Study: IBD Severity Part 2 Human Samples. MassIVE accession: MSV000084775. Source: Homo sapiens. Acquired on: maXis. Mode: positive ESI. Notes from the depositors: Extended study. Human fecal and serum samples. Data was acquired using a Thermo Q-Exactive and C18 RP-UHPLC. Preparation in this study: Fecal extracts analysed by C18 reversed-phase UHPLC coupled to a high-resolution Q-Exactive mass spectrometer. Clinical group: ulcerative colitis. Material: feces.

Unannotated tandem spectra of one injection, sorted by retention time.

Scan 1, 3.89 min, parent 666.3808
[635.306, 100]
[636.307, 52]
[641.321, 33]
[633.340, 28]
[333.065, 22]
[466.232, 22]
[467.241, 22]
[133.084, 20]
[499.262, 19]
[437.231, 17]
[393.209, 17]
[634.343, 17]
[633.841, 15]
[89.059, 15]
[305.154, 15]
[525.291, 14]
[641.816, 13]
[349.183, 13]
[355.039, 11]
[664.347, 11]
[510.216, 10]
[663.349, 10]
[331.173, 9]
[663.840, 9]
[468.242, 9]
[637.315, 9]
[291.171, 9]
[261.131, 9]

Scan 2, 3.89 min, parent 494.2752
[494.270, 100]
[492.253, 23]
[492.755, 10]
[126.090, 8]
[184.073, 7]
[206.082, 6]
[180.100, 4]
[127.089, 3]
[168.099, 3]
[352.140, 3]
[479.916, 3]
[491.260, 3]
[303.134, 3]
[129.106, 3]
[220.103, 3]
[89.058, 3]
[221.136, 2]
[321.108, 2]
[189.121, 2]
[425.045, 2]
[439.075, 2]
[464.254, 2]
[144.076, 2]
[327.129, 2]
[188.103, 2]
[286.135, 2]
[308.110, 2]
[86.094, 2]

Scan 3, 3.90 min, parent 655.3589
[655.350, 100]
[652.342, 16]
[652.843, 11]
[653.342, 5]
[133.084, 5]
[89.059, 3]
[653.844, 3]
[305.158, 2]
[177.111, 2]
[481.263, 1]
[287.149, 1]
[644.356, 1]
[644.861, 1]
[437.238, 1]
[525.289, 1]
[243.118, 1]
[393.206, 1]
[131.068, 1]
[652.284, 1]
[303.135, 1]
[87.042, 1]
[349.179, 1]
[283.177, 1]
[503.304, 1]

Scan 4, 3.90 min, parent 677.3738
[674.353, 100]
[133.085, 78]
[674.858, 45]
[89.059, 31]
[177.112, 30]
[675.363, 27]
[367.211, 18]
[287.146, 17]
[675.853, 13]
[341.144, 12]
[243.120, 11]
[331.177, 11]
[305.188, 11]
[126.087, 10]
[239.146, 10]
[327.197, 9]
[349.181, 9]
[155.069, 8]
[311.081, 8]
[333.058, 8]
[666.872, 8]
[481.256, 8]
[525.288, 7]
[371.237, 7]
[265.160, 7]
[175.092, 7]
[415.256, 7]
[195.122, 6]

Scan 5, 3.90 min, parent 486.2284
[345.144, 100]
[168.065, 60]
[138.090, 46]
[349.137, 45]
[182.080, 38]
[484.302, 33]
[289.119, 20]
[346.145, 18]
[304.116, 17]
[156.076, 13]
[110.071, 13]
[331.130, 13]
[108.043, 13]
[124.076, 12]
[350.143, 11]
[286.110, 10]
[271.109, 9]
[150.053, 8]
[180.102, 7]
[183.084, 7]
[120.080, 6]
[290.121, 6]
[438.295, 6]
[169.066, 5]
[244.096, 5]
[140.070, 5]
[268.097, 4]
[347.153, 4]

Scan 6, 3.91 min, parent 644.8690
[333.061, 100]
[133.085, 22]
[89.059, 18]
[334.065, 13]
[177.110, 13]
[305.157, 12]
[349.183, 12]
[481.259, 11]
[437.235, 10]
[525.289, 8]
[393.210, 7]
[243.122, 6]
[335.057, 6]
[287.150, 5]
[394.209, 5]
[261.130, 5]
[239.148, 5]
[643.341, 5]
[438.238, 4]
[217.101, 4]
[199.099, 4]
[155.070, 4]
[221.138, 3]
[331.173, 3]
[641.325, 3]
[506.194, 3]

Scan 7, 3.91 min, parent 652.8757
[133.086, 100]
[89.059, 45]
[177.111, 35]
[341.144, 26]
[305.157, 23]
[331.172, 19]
[480.208, 18]
[644.358, 16]
[299.141, 16]
[287.148, 16]
[180.101, 15]
[393.210, 14]
[506.186, 13]
[644.866, 13]
[349.183, 12]
[651.298, 11]
[243.119, 11]
[261.132, 11]
[327.199, 11]
[166.085, 10]
[524.206, 9]
[134.090, 9]
[303.134, 9]
[507.200, 9]
[199.095, 8]
[90.063, 8]
[619.268, 8]
[375.196, 8]

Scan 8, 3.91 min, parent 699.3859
[699.377, 100]
[696.371, 13]
[696.870, 8]
[697.370, 6]
[89.058, 4]
[133.087, 3]
[177.111, 3]
[697.869, 3]
[305.152, 2]
[644.013, 2]
[688.385, 2]
[437.238, 1]
[697.282, 1]
[261.130, 1]
[481.257, 1]
[221.135, 1]
[682.345, 1]
[689.401, 1]
[287.149, 1]
[325.177, 1]
[215.137, 1]
[371.196, 1]
[655.348, 1]
[225.114, 1]
[349.187, 1]
[331.167, 1]
[369.117, 1]
[525.275, 1]

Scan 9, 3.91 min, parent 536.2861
[536.281, 100]
[333.062, 12]
[120.080, 4]
[180.103, 4]
[232.072, 4]
[89.060, 3]
[377.166, 3]
[349.185, 3]
[375.120, 3]
[303.169, 3]
[305.181, 3]
[385.190, 2]
[224.060, 2]
[175.087, 2]
[500.309, 2]
[533.772, 2]
[228.132, 2]
[301.147, 2]
[257.096, 2]
[311.076, 2]
[387.156, 2]
[235.128, 2]
[451.164, 2]
[126.090, 2]
[516.250, 2]
[441.510, 2]
[511.055, 2]
[318.167, 2]

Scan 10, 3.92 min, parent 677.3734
[677.363, 100]
[674.356, 15]
[674.856, 11]
[133.085, 6]
[675.359, 5]
[89.059, 4]
[177.110, 2]
[675.854, 2]
[666.376, 2]
[305.158, 1]
[287.146, 1]
[331.173, 1]
[261.131, 1]
[199.093, 1]
[481.258, 1]
[349.186, 1]
[283.174, 1]
[87.042, 1]
[525.291, 1]
[437.230, 1]
[239.150, 1]
[666.874, 1]
[375.197, 1]
[175.096, 1]
[667.380, 1]

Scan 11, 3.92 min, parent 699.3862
[699.378, 100]
[696.367, 15]
[696.870, 12]
[133.086, 6]
[697.371, 6]
[89.060, 4]
[688.381, 3]
[177.111, 3]
[697.873, 2]
[437.237, 2]
[327.203, 2]
[229.154, 2]
[305.156, 2]
[569.316, 2]
[261.133, 2]
[375.199, 2]
[419.224, 1]
[221.141, 1]
[239.149, 1]
[678.357, 1]
[349.183, 1]
[697.263, 1]
[644.012, 1]
[177.053, 1]
[319.167, 1]
[175.117, 1]
[339.166, 1]
[526.290, 1]

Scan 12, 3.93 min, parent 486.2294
[484.302, 100]
[156.076, 54]
[345.145, 33]
[110.071, 31]
[349.139, 26]
[438.295, 24]
[168.065, 14]
[138.090, 12]
[211.135, 10]
[182.079, 10]
[439.296, 6]
[289.120, 6]
[346.147, 5]
[350.141, 5]
[466.292, 5]
[108.043, 5]
[124.075, 4]
[112.085, 4]
[193.125, 4]
[440.308, 3]
[164.067, 3]
[180.101, 3]
[271.110, 3]

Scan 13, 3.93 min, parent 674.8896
[133.085, 100]
[177.111, 47]
[89.059, 43]
[666.369, 37]
[666.867, 33]
[287.145, 29]
[305.157, 27]
[437.232, 26]
[393.208, 24]
[178.116, 23]
[375.200, 23]
[481.258, 21]
[349.179, 20]
[261.129, 19]
[283.174, 18]
[134.088, 17]
[673.302, 17]
[331.173, 17]
[219.122, 16]
[155.071, 15]
[217.105, 14]
[463.258, 14]
[221.137, 13]
[350.181, 13]
[243.121, 12]
[131.069, 12]
[482.266, 12]
[90.062, 11]

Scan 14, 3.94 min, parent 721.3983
[721.389, 100]
[718.379, 18]
[718.883, 10]
[719.384, 6]
[133.085, 5]
[393.212, 3]
[481.260, 3]
[177.110, 3]
[349.183, 2]
[89.058, 2]
[437.243, 2]
[719.874, 2]
[321.173, 2]
[719.337, 2]
[221.135, 1]
[710.896, 1]
[710.413, 1]
[403.174, 1]
[305.155, 1]
[700.355, 1]
[711.801, 1]
[217.105, 1]
[319.159, 1]
[719.808, 1]
[261.130, 1]
[719.302, 1]
[415.179, 1]
[561.132, 1]

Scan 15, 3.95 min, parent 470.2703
[345.181, 100]
[470.264, 33]
[346.183, 24]
[166.086, 9]
[344.172, 8]
[126.090, 6]
[180.101, 5]
[285.159, 5]
[83.085, 4]
[272.151, 3]
[156.076, 3]

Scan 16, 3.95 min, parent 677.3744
[674.354, 100]
[133.085, 77]
[89.059, 38]
[674.857, 37]
[177.111, 30]
[675.360, 25]
[331.174, 13]
[155.070, 11]
[287.148, 11]
[666.368, 11]
[675.860, 11]
[377.143, 10]
[199.097, 10]
[283.176, 9]
[131.069, 9]
[239.150, 9]
[349.182, 9]
[666.875, 8]
[137.060, 8]
[675.266, 8]
[321.179, 8]
[134.087, 7]
[175.093, 7]
[393.212, 7]
[371.223, 7]
[87.044, 7]
[243.124, 7]
[419.228, 7]

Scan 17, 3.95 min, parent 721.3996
[721.390, 100]
[718.377, 15]
[718.886, 10]
[177.111, 7]
[133.085, 7]
[719.388, 6]
[321.178, 5]
[365.151, 4]
[89.059, 4]
[343.162, 3]
[349.187, 3]
[393.219, 2]
[437.232, 2]
[322.182, 2]
[371.227, 2]
[405.200, 2]
[711.399, 2]
[719.332, 2]
[710.408, 2]
[229.152, 1]
[481.263, 1]
[719.270, 1]
[287.147, 1]
[375.199, 1]
[710.903, 1]
[401.183, 1]
[327.195, 1]
[113.060, 1]

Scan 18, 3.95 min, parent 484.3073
[484.300, 100]
[110.071, 46]
[156.075, 46]
[345.144, 23]
[438.303, 12]
[377.141, 11]
[182.082, 9]
[193.120, 8]
[211.134, 8]
[349.136, 6]
[126.094, 6]
[439.297, 6]
[168.101, 6]
[157.125, 6]
[440.305, 5]
[481.262, 5]
[273.120, 5]
[180.098, 5]
[466.293, 5]
[108.079, 5]
[79.055, 4]
[138.091, 4]
[111.077, 4]
[168.065, 4]
[361.128, 4]
[95.057, 4]
[157.080, 4]
[482.267, 4]

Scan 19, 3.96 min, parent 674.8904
[133.085, 100]
[89.059, 67]
[177.111, 39]
[287.146, 23]
[327.200, 21]
[375.200, 20]
[221.139, 19]
[283.177, 13]
[239.150, 13]
[371.227, 12]
[195.122, 12]
[155.071, 12]
[201.113, 12]
[525.293, 11]
[131.070, 11]
[331.176, 11]
[243.121, 10]
[673.297, 10]
[175.096, 9]
[338.128, 9]
[321.180, 9]
[134.089, 9]
[95.047, 8]
[349.180, 8]
[666.368, 8]
[481.259, 8]
[309.186, 7]
[419.226, 7]

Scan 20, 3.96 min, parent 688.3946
[133.085, 100]
[89.059, 65]
[437.234, 49]
[177.111, 45]
[349.181, 44]
[261.129, 44]
[305.157, 36]
[688.384, 32]
[481.260, 30]
[525.286, 28]
[393.208, 26]
[321.179, 20]
[365.141, 20]
[217.103, 19]
[221.136, 18]
[665.312, 17]
[243.123, 16]
[526.292, 15]
[87.042, 12]
[134.089, 12]
[343.169, 11]
[287.149, 11]
[137.058, 10]
[283.173, 10]
[367.208, 10]
[394.212, 10]
[569.308, 10]
[686.344, 10]

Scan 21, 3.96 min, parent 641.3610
[321.180, 100]
[303.170, 57]
[168.101, 36]
[196.095, 27]
[484.242, 26]
[275.176, 26]
[293.186, 24]
[322.182, 18]
[178.085, 18]
[304.174, 15]
[126.090, 14]
[150.091, 12]
[498.255, 11]
[513.305, 9]
[485.247, 8]
[638.391, 8]
[169.107, 7]
[466.237, 7]
[108.079, 6]
[276.179, 5]
[388.225, 5]
[180.103, 5]
[377.141, 5]
[599.286, 4]
[591.318, 4]
[467.227, 4]
[343.161, 3]
[609.326, 3]

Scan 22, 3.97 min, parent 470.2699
[345.180, 100]
[470.264, 40]
[346.184, 20]
[166.086, 8]
[126.090, 6]
[285.159, 5]
[110.071, 5]
[156.077, 5]
[468.305, 5]
[344.172, 5]
[83.084, 4]
[272.151, 4]
[180.101, 4]
[422.305, 4]

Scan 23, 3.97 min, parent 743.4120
[743.403, 100]
[740.900, 12]
[740.394, 11]
[133.085, 6]
[177.111, 4]
[741.394, 4]
[305.158, 3]
[741.430, 3]
[321.181, 3]
[732.412, 3]
[732.911, 3]
[265.163, 3]
[89.060, 2]
[322.183, 2]
[741.325, 2]
[525.284, 2]
[741.895, 2]
[343.166, 1]
[287.148, 1]
[569.313, 1]
[495.293, 1]
[733.403, 1]
[508.284, 1]
[724.285, 1]
[737.377, 1]
[741.270, 1]
[217.105, 1]
[239.146, 1]

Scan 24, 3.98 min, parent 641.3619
[321.180, 100]
[484.243, 95]
[303.170, 49]
[168.101, 46]
[466.234, 40]
[485.248, 33]
[498.259, 28]
[196.099, 25]
[322.183, 24]
[275.175, 24]
[467.236, 22]
[293.185, 20]
[178.085, 19]
[591.317, 16]
[126.091, 15]
[180.100, 15]
[304.172, 15]
[592.311, 12]
[294.187, 11]
[150.091, 10]
[301.153, 10]
[215.139, 10]
[389.168, 10]
[169.105, 9]
[486.247, 9]
[194.078, 9]
[499.266, 8]
[439.239, 8]

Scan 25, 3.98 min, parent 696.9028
[133.085, 100]
[177.112, 66]
[89.059, 44]
[688.388, 34]
[688.886, 22]
[283.175, 19]
[239.150, 19]
[261.131, 16]
[287.150, 16]
[305.157, 15]
[349.180, 14]
[694.384, 14]
[525.288, 13]
[155.069, 12]
[481.254, 12]
[87.042, 12]
[689.388, 11]
[371.228, 10]
[331.175, 10]
[175.094, 10]
[134.091, 10]
[228.127, 9]
[437.237, 9]
[199.093, 9]
[243.122, 9]
[463.249, 8]
[419.225, 8]
[137.056, 7]

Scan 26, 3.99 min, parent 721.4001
[721.392, 100]
[718.382, 13]
[718.884, 10]
[719.383, 6]
[133.085, 6]
[89.059, 4]
[177.112, 3]
[710.399, 2]
[349.184, 2]
[719.892, 2]
[710.902, 2]
[87.044, 1]
[437.231, 1]
[481.261, 1]
[375.202, 1]
[525.288, 1]
[305.157, 1]
[419.228, 1]
[287.148, 1]
[199.096, 1]
[331.175, 1]
[221.137, 1]
[217.103, 1]
[613.346, 1]
[415.255, 1]
[393.207, 1]
[111.043, 1]
[175.097, 1]

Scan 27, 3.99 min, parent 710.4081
[133.085, 100]
[89.059, 61]
[177.111, 49]
[481.265, 42]
[349.184, 34]
[710.401, 31]
[525.287, 29]
[305.154, 25]
[261.133, 23]
[393.212, 21]
[437.234, 21]
[221.139, 20]
[375.201, 20]
[287.146, 19]
[569.315, 17]
[243.121, 16]
[87.043, 13]
[526.291, 12]
[331.172, 12]
[438.241, 11]
[708.368, 11]
[419.228, 11]
[217.104, 11]
[265.162, 10]
[350.190, 10]
[570.316, 9]
[155.072, 8]
[613.338, 8]

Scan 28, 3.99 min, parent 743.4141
[743.403, 100]
[740.395, 17]
[133.085, 13]
[740.900, 12]
[741.393, 9]
[177.112, 9]
[89.059, 7]
[221.140, 5]
[283.177, 4]
[437.237, 4]
[741.883, 3]
[327.204, 3]
[375.201, 3]
[415.251, 3]
[239.149, 3]
[349.190, 3]
[481.264, 2]
[243.124, 2]
[305.155, 2]
[393.213, 2]
[134.090, 2]
[463.257, 2]
[131.069, 2]
[657.361, 2]
[551.308, 2]
[722.384, 2]
[217.106, 2]
[503.322, 2]

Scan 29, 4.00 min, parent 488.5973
[486.584, 100]
[345.146, 95]
[486.920, 72]
[346.146, 26]
[470.225, 19]
[349.142, 15]
[393.210, 14]
[305.154, 13]
[333.147, 13]
[245.130, 13]
[437.235, 13]
[133.085, 12]
[481.263, 12]
[126.091, 12]
[361.138, 11]
[261.132, 11]
[168.065, 10]
[349.186, 10]
[166.088, 9]
[287.144, 9]
[120.079, 8]
[362.141, 8]
[180.103, 8]
[138.093, 8]
[159.090, 8]
[89.058, 8]
[486.314, 7]
[463.241, 6]

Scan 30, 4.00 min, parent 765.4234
[765.419, 100]
[762.912, 25]
[762.414, 9]
[133.085, 7]
[763.404, 6]
[437.234, 3]
[754.426, 3]
[755.428, 3]
[177.111, 3]
[481.258, 3]
[89.058, 2]
[763.908, 2]
[721.391, 2]
[305.155, 2]
[155.072, 2]
[265.163, 2]
[393.208, 2]
[349.181, 2]
[229.153, 2]
[525.299, 2]
[419.227, 2]
[439.247, 2]
[305.185, 2]
[762.230, 2]
[620.197, 2]
[754.910, 2]
[221.136, 2]
[755.936, 1]

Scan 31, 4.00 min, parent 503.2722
[501.259, 100]
[133.084, 51]
[501.593, 50]
[89.059, 40]
[180.100, 31]
[500.275, 30]
[202.062, 26]
[437.239, 24]
[349.181, 20]
[393.210, 17]
[361.143, 15]
[177.115, 14]
[303.169, 13]
[305.152, 13]
[343.167, 13]
[210.109, 13]
[375.187, 12]
[433.198, 11]
[86.096, 11]
[243.119, 11]
[331.175, 11]
[116.069, 10]
[166.087, 10]
[305.181, 10]
[126.088, 10]
[370.126, 9]
[469.260, 9]
[287.140, 9]

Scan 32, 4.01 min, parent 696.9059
[133.085, 100]
[177.112, 57]
[89.059, 49]
[221.138, 17]
[243.124, 15]
[239.144, 15]
[195.122, 14]
[327.200, 14]
[283.173, 13]
[375.200, 10]
[520.207, 10]
[552.243, 10]
[419.219, 10]
[459.275, 10]
[131.071, 10]
[265.163, 9]
[87.044, 8]
[157.089, 8]
[694.383, 8]
[371.229, 8]
[331.176, 8]
[695.394, 7]
[287.146, 7]
[503.309, 7]
[113.060, 7]
[95.051, 6]
[111.042, 6]
[294.166, 6]

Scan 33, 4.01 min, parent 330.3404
[330.335, 100]
[202.214, 18]
[328.323, 14]
[156.175, 9]
[174.188, 8]
[124.077, 7]
[241.077, 6]
[259.091, 6]
[211.097, 4]
[194.078, 4]
[302.173, 4]
[203.059, 4]
[238.104, 4]
[143.086, 4]
[172.165, 4]
[125.096, 4]
[184.202, 4]
[213.076, 4]
[278.084, 3]
[197.084, 3]
[150.090, 3]
[174.133, 3]
[137.058, 3]
[160.076, 3]
[206.075, 3]
[213.099, 3]

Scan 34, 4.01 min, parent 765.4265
[765.416, 100]
[762.406, 13]
[133.085, 9]
[762.914, 9]
[763.421, 8]
[89.060, 6]
[754.436, 5]
[177.110, 5]
[763.926, 4]
[305.155, 4]
[349.187, 3]
[437.233, 3]
[221.140, 3]
[525.286, 3]
[482.269, 3]
[393.210, 3]
[551.302, 2]
[613.334, 2]
[117.093, 2]
[131.069, 2]
[419.221, 2]
[173.080, 2]
[481.262, 2]
[375.206, 2]
[265.173, 2]
[327.208, 2]
[134.088, 2]
[420.226, 2]

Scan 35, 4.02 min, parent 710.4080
[133.085, 100]
[89.058, 43]
[481.260, 40]
[437.235, 38]
[177.112, 36]
[349.183, 35]
[525.286, 26]
[305.156, 23]
[569.323, 19]
[393.207, 18]
[217.107, 13]
[221.137, 13]
[708.367, 12]
[613.335, 12]
[307.170, 12]
[261.128, 12]
[708.335, 11]
[131.070, 10]
[526.298, 10]
[175.097, 10]
[375.198, 10]
[327.202, 9]
[283.182, 9]
[331.161, 8]
[199.093, 8]
[306.163, 8]
[265.166, 7]
[90.063, 7]

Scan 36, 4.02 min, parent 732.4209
[133.086, 100]
[89.058, 48]
[177.111, 41]
[349.181, 35]
[437.239, 25]
[261.129, 23]
[525.293, 19]
[481.262, 18]
[393.207, 17]
[305.157, 17]
[729.326, 11]
[243.122, 11]
[155.069, 11]
[569.307, 11]
[375.206, 11]
[131.070, 10]
[287.143, 9]
[87.043, 9]
[419.223, 8]
[327.198, 8]
[221.106, 7]
[331.174, 7]
[199.097, 6]
[463.250, 6]
[721.416, 6]
[188.107, 6]
[570.316, 6]
[309.163, 6]

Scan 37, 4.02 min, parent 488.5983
[345.144, 100]
[133.085, 42]
[486.588, 26]
[89.060, 26]
[349.141, 23]
[346.147, 21]
[437.235, 17]
[474.358, 17]
[486.921, 16]
[470.222, 15]
[393.209, 14]
[180.099, 12]
[333.147, 12]
[486.309, 12]
[349.183, 12]
[305.157, 11]
[481.261, 10]
[168.061, 10]
[301.152, 10]
[438.236, 9]
[126.089, 9]
[182.078, 9]
[217.107, 9]
[471.228, 9]
[327.135, 8]
[287.144, 8]
[302.160, 8]
[90.064, 7]

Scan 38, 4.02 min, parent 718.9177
[133.084, 100]
[89.059, 81]
[177.110, 47]
[221.137, 18]
[283.176, 18]
[327.199, 17]
[331.172, 15]
[415.255, 15]
[287.150, 14]
[243.124, 14]
[239.149, 13]
[710.397, 12]
[155.069, 11]
[371.228, 10]
[195.123, 10]
[199.095, 9]
[219.124, 9]
[525.278, 9]
[373.182, 8]
[349.184, 8]
[393.205, 8]
[481.259, 7]
[717.283, 7]
[459.279, 7]
[134.088, 7]
[507.285, 7]
[265.168, 6]
[87.045, 6]

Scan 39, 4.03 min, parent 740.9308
[133.085, 100]
[732.918, 36]
[89.059, 33]
[177.111, 30]
[732.414, 28]
[733.418, 14]
[525.288, 14]
[221.136, 11]
[481.258, 11]
[175.097, 10]
[437.236, 9]
[239.149, 9]
[331.174, 9]
[393.207, 9]
[261.127, 8]
[569.313, 8]
[265.164, 7]
[371.221, 7]
[283.178, 6]
[305.162, 6]
[507.266, 6]
[349.182, 6]
[593.327, 5]
[419.234, 5]
[415.255, 5]
[134.086, 5]
[375.199, 5]
[463.248, 5]

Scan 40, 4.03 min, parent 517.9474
[517.942, 100]
[515.940, 31]
[516.267, 30]
[89.059, 23]
[133.086, 18]
[177.111, 16]
[437.232, 15]
[217.100, 12]
[349.184, 12]
[345.140, 12]
[481.258, 11]
[144.078, 10]
[393.209, 10]
[390.100, 10]
[126.087, 8]
[375.202, 7]
[515.315, 7]
[500.211, 7]
[506.593, 6]
[506.916, 6]
[276.131, 6]
[235.111, 6]
[395.146, 5]
[375.165, 5]
[515.254, 5]
[301.157, 5]
[85.062, 5]
[180.100, 5]

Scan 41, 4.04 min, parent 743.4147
[743.404, 100]
[740.398, 12]
[740.899, 12]
[133.085, 10]
[89.059, 7]
[741.397, 6]
[177.112, 4]
[741.899, 3]
[732.413, 3]
[437.240, 2]
[732.914, 2]
[175.095, 1]
[221.139, 1]
[569.313, 1]
[525.292, 1]
[375.203, 1]
[481.266, 1]
[131.068, 1]
[393.205, 1]
[349.185, 1]
[87.043, 1]
[331.175, 1]
[305.158, 1]
[613.341, 1]
[261.127, 1]
[283.175, 1]
[134.087, 1]
[419.225, 1]

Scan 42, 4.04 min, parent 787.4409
[787.431, 100]
[784.426, 12]
[784.934, 10]
[785.425, 9]
[133.085, 7]
[89.058, 4]
[177.110, 3]
[777.441, 3]
[569.305, 3]
[221.135, 3]
[776.440, 2]
[776.932, 2]
[785.305, 2]
[393.213, 2]
[134.089, 2]
[525.297, 2]
[349.180, 2]
[199.095, 2]
[335.200, 2]
[785.923, 2]
[107.069, 2]
[131.071, 2]
[767.639, 2]
[173.077, 2]
[301.158, 2]
[305.185, 2]
[370.122, 2]
[128.069, 2]

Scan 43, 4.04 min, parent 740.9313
[133.085, 100]
[89.059, 53]
[177.111, 49]
[732.417, 30]
[732.920, 19]
[331.174, 18]
[87.043, 16]
[437.238, 15]
[261.131, 14]
[481.266, 14]
[221.137, 13]
[375.204, 13]
[243.123, 13]
[419.223, 12]
[463.253, 10]
[507.274, 10]
[460.284, 10]
[199.093, 9]
[349.182, 9]
[733.403, 9]
[393.205, 9]
[569.317, 9]
[525.289, 8]
[287.144, 8]
[283.177, 8]
[107.074, 8]
[371.224, 8]
[327.203, 8]

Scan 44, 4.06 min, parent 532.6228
[532.615, 100]
[530.943, 26]
[530.607, 26]
[89.059, 15]
[481.261, 14]
[133.085, 12]
[437.231, 9]
[349.185, 8]
[525.283, 7]
[305.154, 6]
[516.269, 6]
[438.233, 6]
[177.110, 6]
[126.089, 5]
[261.129, 5]
[144.076, 5]
[393.202, 5]
[180.099, 5]
[87.043, 4]
[166.083, 4]
[210.120, 4]
[498.229, 4]
[130.085, 4]
[224.033, 4]
[512.276, 4]
[273.157, 4]
[291.175, 4]
[482.252, 4]

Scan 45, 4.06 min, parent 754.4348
[133.085, 100]
[481.260, 42]
[177.113, 36]
[89.059, 33]
[349.185, 31]
[305.157, 23]
[569.317, 22]
[754.426, 22]
[437.234, 21]
[393.212, 19]
[261.134, 16]
[221.138, 12]
[525.293, 12]
[217.104, 12]
[463.254, 10]
[657.368, 10]
[134.084, 10]
[752.418, 9]
[751.384, 9]
[394.210, 9]
[180.101, 9]
[309.186, 9]
[613.348, 8]
[503.303, 8]
[131.069, 8]
[375.200, 7]
[173.078, 7]
[333.192, 7]

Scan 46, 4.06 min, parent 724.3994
[724.393, 100]
[599.308, 55]
[133.084, 42]
[721.390, 29]
[721.888, 20]
[600.308, 17]
[89.060, 16]
[210.110, 14]
[177.110, 14]
[722.398, 12]
[180.102, 10]
[474.226, 9]
[126.089, 7]
[137.061, 7]
[120.081, 5]
[134.088, 4]
[722.324, 4]
[283.177, 4]
[475.201, 4]
[345.145, 4]
[461.167, 4]
[196.094, 4]
[86.095, 4]
[87.042, 4]
[357.185, 4]
[663.203, 4]
[129.100, 4]
[473.209, 4]

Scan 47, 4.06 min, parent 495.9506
[184.074, 100]
[133.086, 77]
[89.060, 49]
[494.226, 22]
[177.111, 21]
[478.294, 20]
[87.043, 16]
[479.295, 10]
[398.342, 10]
[239.150, 9]
[481.258, 8]
[331.172, 8]
[494.278, 7]
[189.121, 7]
[437.248, 7]
[113.059, 7]
[130.087, 7]
[305.156, 7]
[155.068, 7]
[137.059, 7]
[261.129, 6]
[134.087, 6]
[104.105, 6]
[126.091, 6]
[157.086, 5]
[313.157, 5]
[84.081, 5]
[124.075, 5]

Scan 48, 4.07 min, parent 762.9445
[133.085, 100]
[89.059, 48]
[177.111, 40]
[754.926, 23]
[327.202, 20]
[754.421, 18]
[463.248, 16]
[221.135, 15]
[393.211, 14]
[175.095, 13]
[349.187, 13]
[180.101, 12]
[283.173, 11]
[309.190, 11]
[415.255, 11]
[87.043, 11]
[437.236, 10]
[199.093, 10]
[593.334, 10]
[569.317, 10]
[375.203, 10]
[761.370, 9]
[131.068, 9]
[265.160, 9]
[613.341, 9]
[305.159, 9]
[755.433, 8]
[644.009, 8]

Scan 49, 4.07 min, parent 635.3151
[510.224, 100]
[511.227, 36]
[635.308, 36]
[343.129, 20]
[512.230, 7]
[344.132, 4]

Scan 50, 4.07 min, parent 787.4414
[784.423, 100]
[133.085, 83]
[784.930, 78]
[785.451, 33]
[89.060, 32]
[177.111, 30]
[776.434, 27]
[776.947, 17]
[785.936, 14]
[419.229, 13]
[437.234, 11]
[221.138, 10]
[503.305, 10]
[349.182, 10]
[131.067, 10]
[305.158, 9]
[175.092, 9]
[371.229, 8]
[309.189, 8]
[393.206, 8]
[481.261, 8]
[525.289, 8]
[178.124, 8]
[87.044, 7]
[784.339, 7]
[657.368, 7]
[784.287, 7]
[287.144, 7]

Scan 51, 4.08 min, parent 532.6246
[530.609, 100]
[530.945, 66]
[437.232, 20]
[89.060, 19]
[481.264, 19]
[525.285, 17]
[349.187, 14]
[180.102, 13]
[133.086, 12]
[393.212, 11]
[177.112, 10]
[526.291, 9]
[305.159, 7]
[87.044, 6]
[144.076, 6]
[221.140, 5]
[261.130, 4]
[482.279, 4]
[505.588, 4]
[431.245, 4]
[199.101, 4]
[360.141, 4]
[530.307, 4]
[515.921, 4]
